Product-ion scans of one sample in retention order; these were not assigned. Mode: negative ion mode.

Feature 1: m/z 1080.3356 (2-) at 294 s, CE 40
strong (>30%): 221.0660 383.1190 889.2762 970.3035 970.8004 1080.3245
medium (5-30%): 545.1715 1029.7909 1030.2909 1071.3149

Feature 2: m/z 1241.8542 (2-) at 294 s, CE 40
strong (>30%): 1141.8378 1191.8470 1192.3369 1232.8473 1241.8512
medium (5-30%): 221.0656 383.1186 1142.3311 1182.8413 1233.3441

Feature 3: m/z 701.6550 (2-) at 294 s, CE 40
strong (>30%): 99.0074 591.6254 651.6462
medium (5-30%): 171.9452 541.6172 570.6207 592.1276 641.6354 642.6414 701.6562

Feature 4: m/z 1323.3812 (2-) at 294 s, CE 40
strong (>30%): 1222.8665 1272.8728 1273.3745 1313.8733 1314.3794 1323.3823
medium (5-30%): 383.1184 1223.3589 1263.8646 1273.8772

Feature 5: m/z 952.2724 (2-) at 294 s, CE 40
strong (>30%): 788.2222 869.2485 869.7496
medium (5-30%): 181.0107 243.0482 387.0919 788.7202 819.2390 819.7361 870.2562

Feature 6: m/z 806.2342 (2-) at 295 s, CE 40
strong (>30%): 217.6403 383.1190 565.1688 646.1966 756.2260 756.7280 806.2311
medium (5-30%): 113.0230 545.1719 646.6993

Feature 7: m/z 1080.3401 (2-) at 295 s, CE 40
strong (>30%): 221.0660 383.1189 545.1718 889.2762 970.3037 970.7999 979.7833 1029.7913 1030.2924 1071.3097

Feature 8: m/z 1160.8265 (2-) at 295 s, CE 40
strong (>30%): 1060.8099 1110.8196 1111.3157 1160.8312
medium (5-30%): 221.0660 383.1191 1061.3109 1101.8137 1151.8232 1152.3280

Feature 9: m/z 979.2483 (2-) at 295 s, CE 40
strong (>30%): 140.0106 970.2484 970.7474 979.2535
medium (5-30%): 182.0214 242.0428 869.2494 869.7485 929.2445 929.7440

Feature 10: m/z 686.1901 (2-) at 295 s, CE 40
strong (>30%): 99.0075 545.1419 576.1599 626.1689 626.6712
medium (5-30%): 113.0230 181.0108 243.0479 545.6419 576.6617

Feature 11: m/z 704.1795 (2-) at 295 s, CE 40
strong (>30%): 99.0072 139.0002 181.0110 225.0376 243.0477 387.0915 405.1029 626.1696 1153.3455 1373.3894

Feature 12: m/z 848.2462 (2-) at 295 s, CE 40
strong (>30%): 707.1943 738.2097 788.2212 788.7257
medium (5-30%): 140.0105 181.0108 383.1201 657.1912 707.7020 738.7142

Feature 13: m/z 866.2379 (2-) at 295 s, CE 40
strong (>30%): 383.1187 788.2199 815.7321 866.2446
medium (5-30%): 217.7386 221.0657 384.1236 705.7033 766.2303 816.2325

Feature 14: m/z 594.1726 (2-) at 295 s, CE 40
strong (>30%): 99.0075 383.1189 484.1427
medium (5-30%): 101.0231 113.0230 221.0659 382.1113 403.1163 484.6442 545.1716

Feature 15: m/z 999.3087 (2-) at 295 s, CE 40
strong (>30%): 221.0659 383.1190 808.2499 889.2764 889.7761 999.2995
medium (5-30%): 545.1712 707.2258 808.7499 948.7655

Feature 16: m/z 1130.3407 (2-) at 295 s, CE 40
strong (>30%): 221.0659 383.1188 970.3034 1080.3318 1080.8322 1130.3427
medium (5-30%): 545.1714 707.2249 889.2743 970.7999

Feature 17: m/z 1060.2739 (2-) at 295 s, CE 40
strong (>30%): 950.2763 1051.2750 1051.7749 1060.2799
medium (5-30%): 242.0430 869.2510 950.7752 1000.2828 1010.2689 1010.7717

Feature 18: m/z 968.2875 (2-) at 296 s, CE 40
strong (>30%): 221.0659 383.1189 727.2227 808.2496 808.7502 918.2788 918.7788 968.2874
medium (5-30%): 545.1717 707.2251

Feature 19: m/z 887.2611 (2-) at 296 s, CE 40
strong (>30%): 221.0659 383.1188 646.1960 727.2233 837.2526 837.7528 887.2585
medium (5-30%): 545.1722 727.7240 828.2482

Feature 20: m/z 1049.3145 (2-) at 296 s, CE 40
strong (>30%): 221.0659 383.1189 889.2760 999.3055 999.8052 1049.3105
medium (5-30%): 545.1717 707.2253 808.2496 889.7775

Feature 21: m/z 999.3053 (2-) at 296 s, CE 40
strong (>30%): 140.0105 221.0658 383.1188 808.2496 889.2766 889.7754 898.7562 948.7653 949.2657 999.2914

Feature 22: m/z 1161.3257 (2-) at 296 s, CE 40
strong (>30%): 1060.8088 1061.3107 1110.8193 1111.3156 1161.3275
medium (5-30%): 221.0658 383.1188 1111.8081 1151.8265 1152.3212

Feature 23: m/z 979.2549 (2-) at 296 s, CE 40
strong (>30%): 140.0105 869.2486 869.7495 970.2503 979.2562
medium (5-30%): 788.2208 919.2559 929.2433 929.7440 970.7538

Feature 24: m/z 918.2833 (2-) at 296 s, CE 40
strong (>30%): 221.0660 383.1189 545.1716 727.2227 808.2500 808.7485 817.7300 867.7375 868.2413 918.2710

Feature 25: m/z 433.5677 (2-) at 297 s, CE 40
strong (>30%): 78.9577 111.0187
medium (5-30%): 96.9686 166.7236 211.0010 303.4472 433.5675 562.1213 756.1130
weak (<5%): 181.9475

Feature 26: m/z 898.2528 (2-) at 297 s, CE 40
strong (>30%): 707.1957 788.2215 788.7222 898.2471
medium (5-30%): 181.0108 225.0374 243.0477 707.6946 738.2137 838.2324

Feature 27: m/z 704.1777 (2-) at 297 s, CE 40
strong (>30%): 99.0073 181.0105 225.0379 243.0483 405.0990 543.6500 626.1652 653.6724 1253.3464 1373.4086

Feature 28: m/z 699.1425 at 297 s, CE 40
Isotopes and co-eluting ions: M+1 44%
strong (>30%): 78.9577 111.0186 134.0461 699.1386
medium (5-30%): 96.9687 211.0012 217.0473 217.0838 261.0734 587.1160

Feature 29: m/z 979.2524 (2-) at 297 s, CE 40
strong (>30%): 140.0105 869.2488 869.7505 970.2536 979.2584
medium (5-30%): 788.2224 919.2572 929.2434 929.7446 970.7518

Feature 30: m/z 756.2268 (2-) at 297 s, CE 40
strong (>30%): 221.0659 383.1190 565.1689 596.1884 646.1962 646.6973 756.2257
medium (5-30%): 113.0230 544.1644 545.1716

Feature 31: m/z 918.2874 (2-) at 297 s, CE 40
strong (>30%): 140.0105 221.0659 383.1191 727.2229 808.2498 808.7466 817.7302 818.2316 867.7382 868.2397

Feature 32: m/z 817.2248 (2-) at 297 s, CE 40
strong (>30%): 626.1680 707.1959 707.6959
medium (5-30%): 113.0230 181.0105 243.0486 626.6682 657.1856 757.2021 817.2222

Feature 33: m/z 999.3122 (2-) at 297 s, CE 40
strong (>30%): 140.0105 221.0659 383.1187 889.2762 889.7686 898.7563 899.2581 948.7660 949.2651 949.7632

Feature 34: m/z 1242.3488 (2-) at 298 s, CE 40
strong (>30%): 1141.8380 1191.8474 1192.3386 1242.3669
medium (5-30%): 221.0659 383.1196 1142.3300 1192.8416 1232.8489 1233.3448

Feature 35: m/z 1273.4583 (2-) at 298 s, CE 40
strong (>30%): 1273.4562
medium (5-30%): 214.0713 216.0511 217.9939 1192.4385 1192.9340 1193.4218 1264.4519 1264.9739
weak (<5%): 300.0724

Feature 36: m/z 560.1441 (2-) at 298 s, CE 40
strong (>30%): 78.9577 158.9244 560.1454
medium (5-30%): 88.0390 96.9684 111.0189 402.9959 421.5659 695.2313 717.3016

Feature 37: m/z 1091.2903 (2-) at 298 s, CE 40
strong (>30%): 990.7682 1031.7852 1040.7822 1041.2825 1041.7745 1091.2850
medium (5-30%): 182.0213 980.7631 981.7649 1032.2821

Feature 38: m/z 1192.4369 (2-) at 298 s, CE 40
strong (>30%): 1192.4396
medium (5-30%): 214.0713
weak (<5%): 186.0761 198.0399 216.0505 258.0612 300.0717 1092.9111 1183.4353 1183.9263

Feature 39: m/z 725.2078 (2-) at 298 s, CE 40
strong (>30%): 221.0660 383.1190 484.1419 545.1719 565.1689 675.1982
medium (5-30%): 113.0230 463.1371 565.6699 725.2064

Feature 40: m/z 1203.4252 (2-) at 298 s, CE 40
strong (>30%): 1203.4304
medium (5-30%): 214.0712 280.0432
weak (<5%): 221.0058 646.2090 688.2172 1109.8829 1110.3793 1194.4269 1194.9171

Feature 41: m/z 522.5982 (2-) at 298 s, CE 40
strong (>30%): 128.0341
medium (5-30%): 102.0548 136.0392 146.0447 239.0671 257.0785 275.0878 505.1567
weak (<5%): 217.5518 247.0719

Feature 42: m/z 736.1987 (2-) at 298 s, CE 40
strong (>30%): 545.1418 626.1684 626.6703
medium (5-30%): 113.0229 128.0337 181.0109 243.0484 545.6440 576.1606 676.1799

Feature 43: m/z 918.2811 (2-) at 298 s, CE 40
strong (>30%): 140.0106 221.0657 383.1190 545.1710 727.2230 808.2502 808.7502 818.2329 868.2407 868.7430

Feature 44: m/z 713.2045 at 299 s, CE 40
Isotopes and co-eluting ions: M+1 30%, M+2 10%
strong (>30%): 128.0340 168.0269 297.0712 641.2195
medium (5-30%): 224.7870 232.1093 383.1369 405.2614 451.5149 512.1754

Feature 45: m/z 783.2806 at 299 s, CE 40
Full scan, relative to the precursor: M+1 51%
strong (>30%): 99.0072 113.0342 166.0612 184.0717 698.0939 712.4297 765.2789 783.2866
medium (5-30%): 128.0336 339.0974

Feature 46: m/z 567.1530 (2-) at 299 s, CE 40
strong (>30%): 78.9578 567.1479
medium (5-30%): 96.9683 111.0186 128.0342 158.9242 220.3562 301.0406 402.9942 731.3129

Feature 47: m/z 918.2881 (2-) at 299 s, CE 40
strong (>30%): 140.0106 221.0661 383.1187 727.2227 808.2503 808.7500 818.2319 818.7327 868.2405 868.7421

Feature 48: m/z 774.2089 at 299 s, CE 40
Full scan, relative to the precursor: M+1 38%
strong (>30%): 128.0342 301.0420 433.1236 774.2104
medium (5-30%): 93.8708 150.0168 283.8446 319.0521 362.8711 442.2677

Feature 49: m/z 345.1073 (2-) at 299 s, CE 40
strong (>30%): 128.0343 146.0444 232.1072 275.0896 303.4352 309.1141
medium (5-30%): 55.0875 83.3226 179.7950 618.5078

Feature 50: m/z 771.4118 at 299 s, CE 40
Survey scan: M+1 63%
strong (>30%): 96.0073 223.1300 311.1932 324.1683 753.3935 771.4216
medium (5-30%): 555.6564

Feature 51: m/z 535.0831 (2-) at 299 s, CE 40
strong (>30%): 78.9577
medium (5-30%): 128.0340 134.0465 143.0453 158.9243 272.0891 303.4591 408.0067 535.0836 694.9028

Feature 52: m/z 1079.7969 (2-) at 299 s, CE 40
strong (>30%): 979.7807 1029.7897 1030.2897 1079.7974
medium (5-30%): 221.0661 383.1177 929.7769 980.2788 1070.7867 1071.2905

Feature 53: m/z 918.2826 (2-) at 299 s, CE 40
strong (>30%): 140.0105 383.1190 808.2480 817.7305 818.2314 867.7379 868.2394
medium (5-30%): 221.0660 727.2239 767.7234

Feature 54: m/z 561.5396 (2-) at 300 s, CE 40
strong (>30%): 78.9578
medium (5-30%): 128.0345 158.9242 213.6896 303.4434 369.0269 561.5432 656.4897 695.4754 819.0337

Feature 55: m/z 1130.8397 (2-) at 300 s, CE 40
strong (>30%): 218.6621 221.0654 383.1201 545.1705 970.3002 1080.3315 1080.8280 1081.3380 1130.8337
medium (5-30%): 970.8062

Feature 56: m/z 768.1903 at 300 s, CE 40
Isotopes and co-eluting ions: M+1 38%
strong (>30%): 57.9847 126.9350 224.7896 224.8111 294.7406 537.0199 541.0833 604.2986 610.1389 768.1968

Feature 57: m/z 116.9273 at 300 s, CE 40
strong (>30%): 116.9277
medium (5-30%): 99.9246
weak (<5%): 73.0283 100.9248

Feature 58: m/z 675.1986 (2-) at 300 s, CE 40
strong (>30%): 99.0075 113.0231 383.1192 484.1432 515.1596 545.1715 565.1696 675.1899
medium (5-30%): 221.0661 565.6705

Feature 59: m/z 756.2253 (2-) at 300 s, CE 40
strong (>30%): 383.1191 565.1691 646.1970 646.6977 756.2252
medium (5-30%): 113.0232 221.0660 544.1633 545.1713 596.1891

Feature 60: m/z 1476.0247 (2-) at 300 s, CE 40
strong (>30%): 523.1674 1476.0426
medium (5-30%): 214.0714 505.1581 524.1711 1213.4448 1213.9364 1214.4316 2427.8740 2428.8733

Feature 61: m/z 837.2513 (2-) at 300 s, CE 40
strong (>30%): 221.0671 383.1194 646.1946 677.2193 727.2235 727.7173 837.2474
medium (5-30%): 303.4375 545.1747 707.2336

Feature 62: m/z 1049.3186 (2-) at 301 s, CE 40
strong (>30%): 221.0660 383.1193 808.2498 889.2740 999.3054 999.8027 1049.3047
medium (5-30%): 545.1708 707.2269 889.7800

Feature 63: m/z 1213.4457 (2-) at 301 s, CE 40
strong (>30%): 214.0712
medium (5-30%): 186.0763 198.0400 216.0505 258.0616 300.0716 1113.9169 1114.4127 1204.4406 1204.9333

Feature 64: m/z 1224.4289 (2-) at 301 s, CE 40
strong (>30%): 214.0712 280.0433 688.2174 1130.8890
medium (5-30%): 216.0505 221.0060 887.2656 1131.3850 1215.4290 1215.9266

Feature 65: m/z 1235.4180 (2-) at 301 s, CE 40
strong (>30%): 1235.4238
medium (5-30%): 214.0712 280.0433
weak (<5%): 543.0830 688.2177 1141.8813 1142.3767 1225.4271 1225.9205 1226.4169

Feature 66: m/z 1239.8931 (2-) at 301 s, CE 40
strong (>30%): 1239.8953
medium (5-30%): 214.0711 720.1551
weak (<5%): 171.9691 213.9799 225.9801 299.9810 503.0948 1146.3529 1231.3929

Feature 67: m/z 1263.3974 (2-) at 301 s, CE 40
strong (>30%): 1263.4036
medium (5-30%): 214.0711 1214.4397 1214.9285 1240.4098
weak (<5%): 208.9783 216.0504 1240.8961 1241.4095 1254.3821

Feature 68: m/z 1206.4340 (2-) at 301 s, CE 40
strong (>30%): 1206.4318
medium (5-30%): 214.0714 216.0505 1213.4238 1213.9330
weak (<5%): 300.0717 303.4599 694.8131 1214.4408 1477.9591

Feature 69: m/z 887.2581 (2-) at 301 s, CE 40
strong (>30%): 221.0657 383.1192 545.1713 646.1984 727.2216 837.2561 837.7515 887.2634
medium (5-30%): 707.2246 828.2497

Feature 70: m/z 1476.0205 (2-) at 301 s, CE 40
strong (>30%): 523.1672 1476.0377
medium (5-30%): 214.0712 216.0506 524.1705 1213.4435 1213.9391 1214.4335 2427.8674 2428.8657

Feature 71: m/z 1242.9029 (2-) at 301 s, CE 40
strong (>30%): 1069.3273 1224.9318 1225.4230 1242.9135
medium (5-30%): 214.0718 280.0438 296.0095 1069.8237 1224.4539 1225.9213

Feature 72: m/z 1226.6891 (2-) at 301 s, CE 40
strong (>30%): 214.0714 280.0435 1217.4292
medium (5-30%): 215.0748 216.0494 221.0065 688.2208 689.2222 1132.3918 1132.8865

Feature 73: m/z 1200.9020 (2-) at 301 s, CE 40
strong (>30%): 186.3971 214.0717 303.4535 698.6169 1105.8954 1135.9314 1149.9344 1150.4207 1191.4448 2298.3701

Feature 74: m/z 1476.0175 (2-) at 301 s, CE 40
strong (>30%): 523.1677 1213.4396 1476.0374
medium (5-30%): 214.0714 218.0701 524.1715 1213.9324 1214.4272 2427.8767 2428.8667

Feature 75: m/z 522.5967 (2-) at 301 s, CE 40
strong (>30%): 128.0341
medium (5-30%): 78.9577 102.0547 118.0497 136.0394 146.0447 218.0997 239.0659 275.0876 505.1570

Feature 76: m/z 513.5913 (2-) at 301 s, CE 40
strong (>30%): 78.9578 111.0189 134.0459 217.0841
medium (5-30%): 211.0016 217.0475 261.0746 303.4461 513.5975 695.8914

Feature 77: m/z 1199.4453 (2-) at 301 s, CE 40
strong (>30%): 214.0714 1148.9265 1199.4420
medium (5-30%): 303.4303 697.0897 1134.9218 1149.4246 1190.4351 1190.9456 2301.0396

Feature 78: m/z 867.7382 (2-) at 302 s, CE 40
strong (>30%): 140.0109 303.4582 767.7261 817.7440 818.2375 867.7280
medium (5-30%): 139.1570 221.0660 303.4253 306.9203

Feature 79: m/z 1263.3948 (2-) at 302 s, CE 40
strong (>30%): 1263.4045
medium (5-30%): 214.0713 1214.4403 1214.9296 1240.4028 1240.8887
weak (<5%): 208.9782 216.0519 1241.3896 1245.8873

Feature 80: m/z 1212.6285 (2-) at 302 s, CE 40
strong (>30%): 214.0716
medium (5-30%): 186.0761 198.0399 216.0503 258.0614 300.0717 303.3469 1113.9159 1119.8967 1204.4365

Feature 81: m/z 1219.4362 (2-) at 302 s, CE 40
strong (>30%): 214.0713 1213.4449 1213.9384 1214.4325 1224.4325 1224.9297 1225.4248
medium (5-30%): 216.0507 1214.9358 1225.9159

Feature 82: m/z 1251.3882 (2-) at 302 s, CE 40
strong (>30%): 1251.3890
medium (5-30%): 214.0713 720.1588 1077.3116 1157.3544 1157.8457 1213.9210 1232.9009
weak (<5%): 1077.8132 1158.3475

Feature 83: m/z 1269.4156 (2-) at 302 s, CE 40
strong (>30%): 186.0762 280.0434 1072.3373 1072.8347 1213.4452 1213.9395 1214.4362 1235.4146 1235.9165
medium (5-30%): 1073.3451

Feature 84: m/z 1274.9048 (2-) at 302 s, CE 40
strong (>30%): 218.2410 1274.9060
medium (5-30%): 214.0716 218.2677 1225.4384 1251.9005 1252.3751 1265.8925 1336.2307 2301.9119

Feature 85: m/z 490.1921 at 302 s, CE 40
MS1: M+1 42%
strong (>30%): 102.0546 128.0339 146.0447 490.1954
medium (5-30%): 61.9446 85.0110 429.8402 476.2141

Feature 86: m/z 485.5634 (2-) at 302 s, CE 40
strong (>30%): 78.9577 111.0188 217.5676
medium (5-30%): 74.0236 96.9682 134.0460 138.9961 214.0282 303.4450 485.5671

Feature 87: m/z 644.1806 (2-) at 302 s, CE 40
strong (>30%): 99.0074 128.0339 303.4384 383.1201 484.1406 695.7626
medium (5-30%): 91.9388 123.6033 133.9469 146.9781

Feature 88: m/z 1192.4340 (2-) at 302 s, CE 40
strong (>30%): 1192.4409
medium (5-30%): 214.0714 216.0507
weak (<5%): 186.0764 198.0400 300.0718 1092.9177 1093.4241 1183.4399 1183.9355

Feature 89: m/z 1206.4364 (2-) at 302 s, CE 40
strong (>30%): 214.0712 217.7471
medium (5-30%): 198.0387 216.0498 658.6467 1213.4255 1213.9399 1214.4469 1807.7760 2116.6523

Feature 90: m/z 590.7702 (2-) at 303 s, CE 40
strong (>30%): 88.0391 113.0342 201.0983 480.7141 581.7684 582.2684 590.7712
medium (5-30%): 127.0496 559.7531 605.3187

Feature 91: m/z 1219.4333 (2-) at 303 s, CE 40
strong (>30%): 214.0714 1213.4451 1213.9401 1214.4316 1224.4337 1224.9275 1225.4218
medium (5-30%): 1214.9344 1219.4185 1225.9280

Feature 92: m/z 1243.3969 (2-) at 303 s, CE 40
strong (>30%): 1069.3280 1224.9307 1225.4233 1243.4133
medium (5-30%): 214.0715 280.0433 1069.8278 1070.3302 1224.4441 1225.9141

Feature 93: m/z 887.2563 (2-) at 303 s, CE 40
strong (>30%): 383.1183 727.2234 727.7334 837.2572 837.7546 887.2489
medium (5-30%): 221.0665 545.1724 646.1943 828.2491

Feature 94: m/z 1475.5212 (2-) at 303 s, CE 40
strong (>30%): 523.1670 1213.4425 1475.5360
medium (5-30%): 214.0714 216.0507 303.4572 1213.9318 1214.4469 2427.8665 2428.8633

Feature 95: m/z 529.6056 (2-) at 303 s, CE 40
strong (>30%): 78.9578 100.0027 111.0186 144.0289 148.0617 915.1839
medium (5-30%): 96.9683 134.0460 211.0007 346.0558

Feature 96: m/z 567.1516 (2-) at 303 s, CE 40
strong (>30%): 78.9577 567.1516
medium (5-30%): 96.9678 111.0179 128.0340 158.9243 220.1232 272.9555 402.9938 731.3125

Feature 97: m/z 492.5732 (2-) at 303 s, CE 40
strong (>30%): 78.9578 111.0187 218.7610 492.5745
medium (5-30%): 88.0391 96.9682 138.9967 228.0438 258.5830 277.5057

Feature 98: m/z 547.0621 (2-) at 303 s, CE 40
strong (>30%): 78.9578 547.0631
medium (5-30%): 91.2454 145.4817 303.4315 303.4707 369.7171 782.3953

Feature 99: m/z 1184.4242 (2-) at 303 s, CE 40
strong (>30%): 176.5298 214.0712 224.8057 303.4803 695.6845 726.2028 1213.9398 1214.4216 1214.9401

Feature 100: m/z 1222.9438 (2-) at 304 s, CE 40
strong (>30%): 214.0713 280.0434 688.2179 1213.4421 1213.9462 1222.9512
medium (5-30%): 218.3014 1130.8838 1215.4232 1232.9078

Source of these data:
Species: Edwardsiella tarda
MS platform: Agilent 6470A
Treatment: control (no arginine)
Material: Bacterial cells
Strain: ATCC 15947
Time: 5 h
Medium: M9 minimal medium
This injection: sample source: Wild-type
Data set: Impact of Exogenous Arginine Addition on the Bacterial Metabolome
